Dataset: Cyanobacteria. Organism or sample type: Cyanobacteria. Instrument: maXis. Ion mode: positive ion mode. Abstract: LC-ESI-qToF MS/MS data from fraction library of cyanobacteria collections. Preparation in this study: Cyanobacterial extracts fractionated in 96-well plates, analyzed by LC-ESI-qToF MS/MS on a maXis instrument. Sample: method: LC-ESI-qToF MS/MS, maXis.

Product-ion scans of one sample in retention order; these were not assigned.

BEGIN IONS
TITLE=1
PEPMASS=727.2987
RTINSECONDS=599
659.281 999
660.282 584
621.242 572
627.255 334
661.286 305
681.259 273
622.246 254
682.265 201
641.268 169
685.430 161
725.481 153
541.245 138
583.265 126
723.479 126
539.228 114
618.332 112
609.603 104
442.389 100
599.261 94
651.247 92
109.062 90
445.085 88
END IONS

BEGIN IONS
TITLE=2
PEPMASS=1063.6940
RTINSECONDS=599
637.301 999
619.291 417
638.304 388
659.282 170
620.293 152
639.303 133
660.286 115
559.267 102
560.261 42
587.264 30
621.301 28
1021.207 26
541.669 23
695.210 21
605.270 21
589.271 20
637.394 20
640.313 19
662.294 19
622.296 18
357.219 18
651.255 17
END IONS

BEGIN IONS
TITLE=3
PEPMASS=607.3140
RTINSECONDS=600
547.271 999
461.232 222
548.272 207
605.379 204
263.123 143
473.235 125
473.293 125
605.425 114
604.431 112
605.262 104
505.221 101
575.265 101
533.252 97
447.217 93
578.246 92
462.236 87
504.231 82
592.492 79
301.212 75
187.113 72
579.301 72
603.805 72
END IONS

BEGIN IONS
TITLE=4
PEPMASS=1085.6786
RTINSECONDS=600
659.283 999
660.287 624
661.294 100
599.260 54
158.063 32
616.273 31
335.188 30
662.295 29
371.287 29
659.446 29
638.306 28
1083.603 28
637.303 28
652.259 28
799.781 27
253.063 26
456.853 25
640.141 25
668.539 25
327.018 25
452.328 25
703.232 25
END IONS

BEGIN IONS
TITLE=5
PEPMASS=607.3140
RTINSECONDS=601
547.268 999
226.943 329
460.224 314
461.227 314
548.273 277
605.406 255
604.422 243
549.276 241
605.266 223
591.511 211
576.375 186
576.901 179
506.222 169
577.388 157
245.296 147
546.336 140
349.278 125
340.228 123
473.239 123
605.445 123
521.402 120
605.756 120
END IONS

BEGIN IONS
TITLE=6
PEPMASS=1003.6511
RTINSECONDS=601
659.282 999
660.285 439
661.289 132
628.261 28
641.291 22
662.301 20
599.258 18
627.251 15
495.322 14
522.607 13
663.296 13
747.493 13
481.549 12
644.225 12
660.390 12
565.344 11
657.263 11
655.423 11
583.260 10
613.248 10
658.267 10
END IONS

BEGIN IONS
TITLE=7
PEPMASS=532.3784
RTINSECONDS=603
530.377 999
467.345 372
469.788 355
128.953 349
529.379 349
521.855 325
529.337 325
530.841 319
364.809 295
378.108 295
188.089 290
367.312 278
491.337 278
515.414 278
514.334 272
493.727 266
494.342 266
530.528 266
379.782 260
478.543 260
492.829 260
133.083 254
END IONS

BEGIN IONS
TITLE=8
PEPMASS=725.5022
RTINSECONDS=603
686.435 999
685.426 809
660.295 750
679.454 680
659.279 620
687.435 550
326.236 540
103.055 510
590.151 500
148.112 490
413.095 480
721.518 480
722.186 480
721.411 470
126.050 460
367.295 450
398.354 440
425.303 440
480.311 440
599.245 440
107.965 430
179.117 420
END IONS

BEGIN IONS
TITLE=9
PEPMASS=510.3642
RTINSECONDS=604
508.582 999
254.150 76
367.331 76
474.322 72
469.329 67
468.312 62
347.781 61
478.336 58
508.424 58
215.108 57
241.112 57
452.350 55
492.544 55
349.122 54
468.355 54
156.988 53
184.885 53
493.538 53
172.120 51
287.117 51
373.210 51
500.341 51
END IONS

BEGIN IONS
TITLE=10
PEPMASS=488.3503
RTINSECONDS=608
210.116 999
352.208 999
441.335 960
449.347 960
467.362 921
197.113 901
367.083 901
478.336 881
450.333 823
486.487 823
150.083 783
351.701 764
448.329 764
390.352 744
485.382 744
447.318 725
109.096 705
228.024 705
451.314 705
469.346 705
485.321 685
486.357 685
END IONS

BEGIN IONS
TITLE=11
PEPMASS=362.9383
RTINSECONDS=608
157.100 999
159.114 579
226.948 365
144.095 356
158.960 283
160.124 283
143.079 214
360.255 210
211.136 205
280.089 205
361.227 196
237.165 192
361.200 192
342.420 178
224.157 169
197.133 164
END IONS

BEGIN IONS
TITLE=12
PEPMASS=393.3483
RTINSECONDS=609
125.134 999
377.321 877
269.187 717
391.335 664
157.100 549
231.173 534
195.121 396
271.208 366
181.092 343
207.213 336
391.242 336
239.175 320
251.180 320
267.171 320
163.105 305
220.992 305
155.082 297
229.156 297
252.250 297
297.255 297
311.234 297
199.145 290
END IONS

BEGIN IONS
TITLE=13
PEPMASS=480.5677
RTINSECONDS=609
478.392 999
477.389 858
203.082 602
173.098 564
246.068 564
256.294 551
223.036 538
427.345 538
173.077 525
123.939 512
219.132 487
461.357 474
139.152 461
228.263 461
366.314 461
459.392 461
369.689 448
431.345 448
476.489 448
478.309 307
END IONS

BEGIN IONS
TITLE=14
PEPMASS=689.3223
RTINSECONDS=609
549.284 999
550.286 216
551.292 173
616.261 150
685.439 127
443.217 116
686.446 110
500.208 109
687.449 109
645.308 105
503.253 98
599.260 84
600.264 80
186.809 76
617.270 76
105.067 72
318.231 72
419.257 71
587.260 69
341.210 68
343.231 67
671.462 67
END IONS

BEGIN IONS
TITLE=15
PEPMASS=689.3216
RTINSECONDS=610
549.285 999
550.285 515
551.294 295
571.272 290
645.306 189
599.261 187
686.431 181
543.276 163
393.329 126
505.206 122
616.261 122
587.264 115
687.436 113
420.236 109
598.254 105
589.284 101
421.243 99
584.235 99
503.246 97
553.301 97
576.244 97
526.318 95
END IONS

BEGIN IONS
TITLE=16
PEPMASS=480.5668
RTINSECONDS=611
478.394 999
132.055 861
317.248 827
242.279 810
389.657 810
256.304 741
254.277 706
330.298 672
477.393 654
215.260 637
197.239 620
267.118 620
474.874 620
335.980 603
434.351 603
441.326 517
477.850 517
429.262 413
END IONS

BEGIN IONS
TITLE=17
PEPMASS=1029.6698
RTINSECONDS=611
659.286 999
660.288 499
226.952 163
780.251 117
297.177 105
550.275 101
574.354 91
362.931 90
495.566 80
1027.691 77
601.079 75
629.286 75
364.150 72
455.344 72
331.022 70
390.191 70
756.194 70
393.343 69
701.207 69
751.265 67
547.267 66
627.270 66
END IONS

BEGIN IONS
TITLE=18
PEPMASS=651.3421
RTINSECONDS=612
573.282 999
574.284 524
503.236 413
422.243 379
633.300 344
421.234 317
466.226 279
601.281 269
559.265 265
451.204 262
550.283 258
476.279 231
566.287 220
564.312 207
547.294 203
594.280 200
635.301 200
465.235 189
549.280 186
565.269 183
521.289 179
117.069 169
END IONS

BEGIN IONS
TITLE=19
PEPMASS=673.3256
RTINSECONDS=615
599.263 999
655.292 840
627.251 739
602.276 632
628.264 560
656.282 521
583.266 517
609.253 502
538.236 459
601.268 449
600.267 406
633.309 328
539.209 299
637.791 270
642.913 256
352.257 227
671.471 227
321.102 222
614.271 222
285.255 217
292.216 217
561.286 217
END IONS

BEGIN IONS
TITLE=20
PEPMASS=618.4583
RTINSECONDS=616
547.273 999
559.268 945
487.242 836
560.278 789
591.262 720
158.960 697
473.251 689
488.251 619
532.236 589
575.247 434
587.258 434
531.230 426
548.268 426
445.262 410
505.281 410
533.323 395
518.235 372
579.334 372
616.507 372
410.266 364
474.223 364
475.276 364
END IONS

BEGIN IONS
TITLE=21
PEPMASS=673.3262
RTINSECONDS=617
599.262 999
600.265 571
627.256 517
537.224 330
656.289 293
583.263 264
628.258 262
655.287 259
609.241 239
601.275 222
539.202 194
602.276 149
610.243 138
521.190 105
559.275 103
499.205 96
501.210 96
540.210 95
538.222 93
630.310 93
526.198 89
554.232 88
END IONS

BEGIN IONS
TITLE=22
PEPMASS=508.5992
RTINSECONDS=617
465.341 999
478.248 999
506.554 917
506.392 901
118.092 868
506.457 803
485.027 786
302.200 770
469.000 770
256.307 753
284.328 721
286.298 704
506.256 688
506.344 671
221.936 655
272.187 655
284.291 655
428.335 655
249.155 639
257.304 639
367.189 606
505.309 606
END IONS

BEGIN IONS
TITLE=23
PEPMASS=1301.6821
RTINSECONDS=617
651.314 999
652.318 531
653.318 327
633.302 260
673.292 125
674.307 88
650.314 59
634.309 56
675.295 56
559.263 48
579.299 45
635.307 42
638.297 39
1038.865 36
498.908 31
603.578 31
851.798 30
1006.942 30
327.053 29
619.401 29
654.329 29
695.285 27
END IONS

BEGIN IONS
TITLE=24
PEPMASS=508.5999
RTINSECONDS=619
465.327 999
483.346 602
506.560 448
394.962 367
116.059 345
471.301 338
448.326 316
466.334 316
163.112 309
353.981 309
195.022 301
234.117 301
258.119 301
265.082 301
209.073 294
465.739 294
505.420 294
201.996 286
506.363 286
256.261 279
281.305 279
464.310 279
END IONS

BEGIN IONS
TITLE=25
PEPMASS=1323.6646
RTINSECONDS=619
673.299 999
674.302 271
675.338 138
675.296 80
226.952 77
622.305 77
399.261 74
411.108 72
645.295 71
1052.711 69
651.337 66
312.894 63
416.400 63
701.503 63
816.322 63
539.208 62
1254.070 62
890.177 60
137.130 59
549.302 59
756.558 59
244.125 57
END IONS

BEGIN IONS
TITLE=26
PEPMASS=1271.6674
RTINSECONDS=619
621.305 999
651.316 549
622.309 436
652.316 290
633.307 205
653.313 147
644.285 129
634.307 111
623.310 88
643.283 77
659.289 71
673.299 66
243.939 63
559.264 52
674.296 50
283.128 43
620.269 43
625.176 43
226.865 41
389.271 41
390.847 41
459.220 41
END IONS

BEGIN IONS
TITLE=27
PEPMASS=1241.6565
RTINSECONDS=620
621.306 999
622.310 401
623.311 105
620.296 24
624.316 18
643.292 16
END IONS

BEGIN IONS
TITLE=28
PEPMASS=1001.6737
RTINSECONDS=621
643.288 999
644.291 415
645.290 128
646.298 34
643.133 17
592.822 15
524.352 14
227.956 14
379.198 13
996.931 13
999.648 13
644.426 13
998.733 13
161.060 13
226.955 13
329.245 13
618.081 13
659.270 12
642.323 12
632.332 12
919.937 11
252.876 11
END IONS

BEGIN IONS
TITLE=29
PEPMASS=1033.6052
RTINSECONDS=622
643.289 999
644.292 516
673.298 342
645.300 175
674.296 116
646.307 100
495.562 97
489.338 83
522.139 83
326.126 68
573.342 68
826.678 68
424.510 67
477.331 67
645.485 67
393.177 65
665.306 64
671.470 64
759.475 64
699.221 62
273.081 61
377.336 61
END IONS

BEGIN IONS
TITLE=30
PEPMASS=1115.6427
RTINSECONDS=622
621.307 999
643.283 482
622.309 414
644.289 412
645.290 189
623.311 180
673.299 173
651.314 168
362.922 150
561.290 148
258.068 127
624.324 123
498.570 118
643.418 116
243.026 107
621.242 107
549.289 102
872.294 102
419.395 98
653.296 98
565.397 96
633.345 96
END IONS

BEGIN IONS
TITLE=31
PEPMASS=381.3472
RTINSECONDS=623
365.320 999
273.259 838
379.285 838
193.030 735
161.128 540
379.175 528
226.950 517
135.120 505
317.199 505
299.267 494
200.151 482
242.924 482
313.294 482
203.088 471
247.235 471
283.873 471
308.213 471
323.100 471
86.104 459
165.165 459
217.193 459
307.850 459
END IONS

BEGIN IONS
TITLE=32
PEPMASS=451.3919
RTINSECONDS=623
413.266 999
351.280 392
165.157 363
207.999 348
442.323 340
448.439 303
411.820 296
274.818 281
159.078 274
411.384 274
281.256 266
371.161 266
269.188 259
386.336 259
408.286 259
449.287 229
382.331 207
449.209 207
381.322 185
449.342 185
END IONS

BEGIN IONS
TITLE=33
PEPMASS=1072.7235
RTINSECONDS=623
643.287 999
644.291 381
645.291 195
226.953 146
685.432 136
550.326 111
597.425 90
673.298 80
1069.568 75
393.126 72
689.273 72
326.777 71
566.894 71
523.599 69
712.176 69
859.504 69
1033.546 69
671.399 68
815.495 68
442.252 65
642.329 65
263.116 64
END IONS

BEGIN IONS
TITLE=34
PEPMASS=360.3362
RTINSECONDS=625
226.952 999
99.032 281
358.163 238
157.103 228
158.965 209
196.120 209
249.910 186
237.164 176
358.776 176
358.367 138
END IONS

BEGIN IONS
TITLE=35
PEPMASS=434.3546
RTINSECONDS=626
431.345 999
184.884 942
360.318 817
226.961 738
185.888 533
210.114 533
100.076 522
334.995 522
308.303 500
230.976 488
320.860 454
239.062 443
161.095 420
186.899 409
250.886 409
341.301 409
432.348 352
END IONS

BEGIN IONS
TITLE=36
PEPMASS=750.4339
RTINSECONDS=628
709.381 999
711.380 403
710.389 320
712.380 214
413.264 166
360.321 153
411.368 119
711.460 114
494.554 109
416.356 102
239.185 95
414.267 95
732.459 85
209.137 83
409.090 82
535.265 82
735.484 82
328.203 80
332.156 78
412.358 78
413.335 78
508.585 76
END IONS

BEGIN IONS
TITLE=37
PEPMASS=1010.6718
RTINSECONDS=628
673.298 999
674.301 482
675.310 151
226.949 115
643.314 53
711.273 48
1006.654 41
1008.559 41
214.088 37
674.393 37
522.593 36
612.419 36
268.969 35
538.368 35
678.524 35
242.927 34
672.838 32
313.290 31
561.019 31
337.931 31
447.904 31
565.355 31
END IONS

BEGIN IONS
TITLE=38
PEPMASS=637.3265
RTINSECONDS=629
578.284 999
226.951 841
463.212 788
562.293 771
559.266 763
619.285 736
479.215 648
634.451 622
477.226 613
566.280 578
564.261 552
478.240 526
549.256 508
605.268 438
213.116 429
560.276 403
433.238 394
579.294 394
215.149 386
252.877 386
551.298 386
592.546 386
END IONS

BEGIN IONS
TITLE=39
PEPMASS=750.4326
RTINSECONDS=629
709.378 999
710.384 447
711.384 372
712.379 115
413.260 109
746.849 87
226.948 83
696.850 83
414.266 76
494.571 75
693.347 75
191.107 73
303.170 72
522.591 72
310.881 70
713.408 67
550.242 66
623.507 63
253.865 60
693.397 60
398.225 59
362.918 58
END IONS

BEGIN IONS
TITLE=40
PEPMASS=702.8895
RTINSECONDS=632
430.911 999
226.948 701
498.898 505
566.885 439
158.959 334
362.925 262
615.297 256
699.484 253
227.953 232
616.312 229
700.364 199
688.529 180
310.224 171
700.473 168
135.117 165
700.507 162
165.070 159
687.432 138
192.046 135
362.261 135
429.085 135
290.164 132
END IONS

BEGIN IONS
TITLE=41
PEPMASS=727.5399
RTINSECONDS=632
725.493 999
685.432 833
686.438 346
226.953 342
723.471 208
643.270 191
336.135 184
661.807 177
340.172 169
687.435 159
406.287 152
318.130 148
354.078 148
360.198 145
451.287 145
627.447 145
172.104 141
201.118 141
288.924 141
448.838 141
559.385 141
617.505 141
END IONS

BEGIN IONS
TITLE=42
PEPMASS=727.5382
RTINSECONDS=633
725.499 999
685.433 873
686.432 443
724.483 195
657.309 181
252.874 163
671.514 151
687.434 151
725.590 151
209.130 146
688.422 146
290.143 143
398.207 140
535.262 140
644.476 140
205.117 137
519.357 137
329.125 134
468.543 131
220.935 125
325.068 125
352.831 125
END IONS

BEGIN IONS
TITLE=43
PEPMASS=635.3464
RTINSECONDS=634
226.951 999
561.281 940
576.303 798
578.295 747
633.450 739
158.959 714
559.259 705
362.922 655
467.351 646
632.491 621
461.225 579
505.220 562
632.427 537
225.069 495
468.352 487
563.294 487
430.914 479
473.242 479
607.287 479
448.219 470
633.304 462
498.893 445
END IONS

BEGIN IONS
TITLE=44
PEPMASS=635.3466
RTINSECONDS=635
561.282 999
562.286 423
362.923 354
563.294 351
226.950 331
564.300 197
430.912 178
461.230 175
607.294 163
459.213 156
608.294 149
633.413 139
431.915 113
633.470 112
565.303 94
631.481 85
534.259 83
460.223 82
535.261 81
606.284 79
533.258 77
519.231 70
END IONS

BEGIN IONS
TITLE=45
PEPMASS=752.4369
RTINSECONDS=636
709.378 999
711.381 790
710.384 660
712.377 213
749.527 177
713.380 161
749.493 123
750.494 113
466.521 112
714.385 89
694.346 85
731.489 79
494.554 76
693.347 76
710.464 75
589.312 74
601.419 68
750.416 68
251.094 63
362.927 61
495.574 61
217.156 60
END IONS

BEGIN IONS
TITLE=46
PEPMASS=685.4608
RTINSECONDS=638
405.130 999
683.486 519
406.131 293
683.373 289
683.444 265
387.117 250
285.296 226
337.071 226
362.924 226
355.094 219
263.128 215
411.122 212
147.114 208
328.109 208
683.324 205
682.426 201
304.273 198
574.821 191
503.333 187
556.375 187
666.925 180
123.109 169
END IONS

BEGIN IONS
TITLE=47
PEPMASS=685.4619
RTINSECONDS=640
683.469 999
403.113 512
549.322 422
683.394 390
108.046 366
277.132 366
399.700 366
545.383 357
576.248 349
682.478 349
345.210 341
388.867 341
328.185 333
577.726 333
660.770 333
106.948 325
297.177 325
301.188 325
388.126 325
615.256 325
681.526 325
227.198 317
END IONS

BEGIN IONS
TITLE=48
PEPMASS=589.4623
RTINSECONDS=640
494.576 999
366.301 912
226.947 876
587.390 863
524.833 752
184.890 715
555.877 715
586.342 654
161.105 580
156.072 567
158.103 555
483.798 543
453.871 530
158.965 493
233.162 493
317.131 493
470.779 493
482.026 493
543.358 481
554.850 481
557.145 481
248.157 469
END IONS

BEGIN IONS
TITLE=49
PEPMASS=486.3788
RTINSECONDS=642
208.057 999
209.062 509
375.204 470
483.562 463
352.791 457
226.940 372
420.781 340
216.816 300
322.037 300
441.289 294
464.902 294
483.801 294
437.355 287
446.993 287
155.000 274
249.146 268
417.213 268
448.332 268
483.304 268
122.053 261
444.988 261
464.254 261
END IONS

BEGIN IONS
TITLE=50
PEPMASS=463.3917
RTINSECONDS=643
242.284 999
461.359 638
214.254 386
291.144 369
397.303 369
446.795 369
226.955 344
425.321 344
230.906 327
243.299 327
390.261 327
430.195 319
301.885 310
399.369 302
435.304 294
461.290 294
END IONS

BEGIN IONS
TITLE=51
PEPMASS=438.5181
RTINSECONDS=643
226.946 999
436.480 771
201.132 699
394.266 699
435.342 685
184.884 628
138.055 614
166.081 585
258.100 585
371.355 557
245.798 542
360.315 485
END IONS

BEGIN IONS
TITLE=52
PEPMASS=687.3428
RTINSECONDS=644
685.433 999
556.239 384
599.257 199
557.248 192
405.119 190
541.218 185
542.219 175
346.794 161
658.304 158
684.495 158
611.256 156
483.215 154
278.097 134
683.467 130
272.144 127
408.232 122
656.291 122
522.243 120
619.446 115
407.143 113
640.281 113
500.202 110
END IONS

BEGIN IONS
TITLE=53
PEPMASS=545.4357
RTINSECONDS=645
543.383 999
226.950 782
543.416 539
510.349 504
107.976 495
480.310 452
184.882 434
242.899 408
352.870 400
374.653 400
533.768 400
133.095 391
177.112 391
267.086 382
479.320 382
179.082 373
408.336 373
511.325 373
307.269 365
542.391 356
200.943 348
220.111 348
END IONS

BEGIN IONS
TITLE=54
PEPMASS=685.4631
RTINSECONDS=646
226.949 999
683.451 541
656.304 508
682.482 508
201.163 408
196.167 375
522.584 366
588.371 366
363.086 358
591.300 350
150.122 341
200.952 341
436.278 341
442.239 341
492.275 341
568.738 341
617.260 341
683.297 341
93.064 333
203.141 333
253.130 333
422.883 333
END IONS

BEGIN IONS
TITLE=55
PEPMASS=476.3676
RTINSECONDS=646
200.952 999
194.087 868
306.890 819
159.118 753
228.999 753
443.252 753
474.278 753
284.328 704
409.017 688
432.747 688
360.901 671
473.307 622
392.964 606
474.140 606
219.067 589
423.321 573
474.100 507
END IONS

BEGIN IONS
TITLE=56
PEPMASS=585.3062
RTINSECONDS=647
158.964 999
311.935 854
548.380 801
226.951 670
127.035 657
273.141 605
532.395 605
555.338 578
166.133 565
318.163 565
321.859 565
241.165 552
381.920 539
295.190 526
306.168 526
558.391 526
299.199 513
156.077 500
209.108 500
332.294 500
359.232 500
513.367 500
END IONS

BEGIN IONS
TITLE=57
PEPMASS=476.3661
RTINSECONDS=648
474.370 999
319.314 848
437.289 811
367.145 792
270.980 773
439.305 773
187.073 754
429.128 754
241.901 735
474.821 735
381.294 697
135.048 660
405.002 660
473.343 660
474.331 660
474.101 622
END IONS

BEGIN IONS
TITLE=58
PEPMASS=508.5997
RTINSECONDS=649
506.564 999
494.388 669
256.302 652
226.948 515
470.313 403
129.071 395
204.110 379
286.181 362
270.319 338
240.152 330
284.327 322
305.170 322
413.259 322
352.795 306
505.259 306
505.438 306
431.341 290
463.333 290
473.742 290
485.783 290
306.897 274
506.335 234
END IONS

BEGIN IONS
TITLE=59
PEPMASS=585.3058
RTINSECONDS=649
226.946 999
378.901 681
583.378 669
364.187 602
175.128 533
583.770 533
176.903 522
186.086 511
236.144 511
548.879 488
540.286 465
245.075 454
171.059 443
175.954 443
243.943 443
259.028 443
441.302 443
451.339 443
463.286 431
311.928 409
456.372 409
582.712 409
END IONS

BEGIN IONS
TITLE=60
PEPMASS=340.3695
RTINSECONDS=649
321.315 999
338.340 673
111.119 540
128.103 479
198.182 479
226.958 448
107.084 418
304.311 418
313.332 398
142.934 357
149.129 357
338.242 347
240.230 306
END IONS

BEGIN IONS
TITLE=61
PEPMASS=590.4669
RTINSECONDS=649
588.412 999
252.883 981
587.410 843
494.563 573
503.244 477
504.256 469
422.892 460
494.419 460
180.099 434
245.116 434
420.232 426
491.401 417
270.247 408
453.871 399
254.277 391
457.853 391
534.583 391
156.072 373
521.366 365
438.355 356
456.833 356
505.219 356
END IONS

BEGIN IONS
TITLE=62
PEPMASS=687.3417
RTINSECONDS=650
685.435 999
542.223 251
642.278 188
643.288 174
527.206 167
685.506 156
599.259 108
528.207 108
226.948 101
644.285 85
509.189 78
430.920 72
541.223 71
543.221 53
683.483 52
644.368 49
611.267 47
544.384 43
362.923 43
477.384 43
661.830 42
337.225 41
END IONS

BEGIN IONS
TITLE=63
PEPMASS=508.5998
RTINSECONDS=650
506.423 999
465.311 603
467.344 594
506.564 567
334.827 504
158.960 432
340.989 423
137.054 405
489.792 396
506.519 396
284.325 378
308.887 369
505.343 369
506.373 360
99.115 351
256.304 351
482.232 351
256.264 342
381.321 342
504.852 342
194.187 333
270.322 333
END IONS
